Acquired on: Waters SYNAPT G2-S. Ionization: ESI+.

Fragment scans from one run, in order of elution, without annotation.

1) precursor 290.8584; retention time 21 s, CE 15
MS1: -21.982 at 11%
dominant (30-100%): m/z 116.930,140.069,151.919,155.892,162.832,172.859,174.898,176.910,217.839,220.839,227.007,233.947,256.744,273.883

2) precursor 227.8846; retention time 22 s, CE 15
dominant (30-100%): m/z 129.902,132.902,134.901,149.906,150.907,167.919,190.935,210.884,220.827
intermediate (10-30%): m/z 140.920,151.910,151.924,168.915,204.830

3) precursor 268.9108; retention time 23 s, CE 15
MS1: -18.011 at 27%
dominant (30-100%): m/z 129.886,148.925,150.913,150.959,168.926,182.925,191.929,192.876,210.882,212.874,227.950,233.907,244.139,262.927

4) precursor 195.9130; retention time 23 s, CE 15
dominant (30-100%): m/z 111.059,120.955,138.065,138.078,138.964,150.960,192.038

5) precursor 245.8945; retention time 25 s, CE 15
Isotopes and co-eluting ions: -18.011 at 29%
dominant (30-100%): m/z 132.906,149.906,150.916,167.918,198.930
intermediate (10-30%): m/z 116.962,142.857,146.960,148.920,165.923,168.925,176.918,190.935,194.080

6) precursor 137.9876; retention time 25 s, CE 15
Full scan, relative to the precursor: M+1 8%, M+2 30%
dominant (30-100%): m/z 100.959

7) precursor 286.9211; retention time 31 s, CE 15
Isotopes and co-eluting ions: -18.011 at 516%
dominant (30-100%): m/z 194.900,209.874
intermediate (10-30%): m/z 111.892,128.872,140.910,162.985,166.882,172.886,199.024,213.865,225.871,227.888,269.937,281.913

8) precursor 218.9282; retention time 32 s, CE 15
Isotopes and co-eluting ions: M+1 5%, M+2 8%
dominant (30-100%): m/z 100.954,112.922,112.953,118.920,118.949,132.904,139.918,140.935,143.075,149.922,151.923,159.931,180.181,206.943

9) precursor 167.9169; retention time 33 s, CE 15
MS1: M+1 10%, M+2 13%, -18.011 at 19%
dominant (30-100%): m/z 101.019,129.015,130.934,162.917
intermediate (10-30%): m/z 105.038,124.967,136.019

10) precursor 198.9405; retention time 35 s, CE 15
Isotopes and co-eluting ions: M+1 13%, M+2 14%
dominant (30-100%): m/z 102.926,116.066,119.051,126.977,140.915,140.919,152.018,158.929,160.940,166.810,169.920,172.185,182.966,187.853

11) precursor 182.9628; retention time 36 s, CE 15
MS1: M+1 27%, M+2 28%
dominant (30-100%): m/z 101.021,110.084

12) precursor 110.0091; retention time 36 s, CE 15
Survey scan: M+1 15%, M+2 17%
dominant (30-100%): m/z 100.958
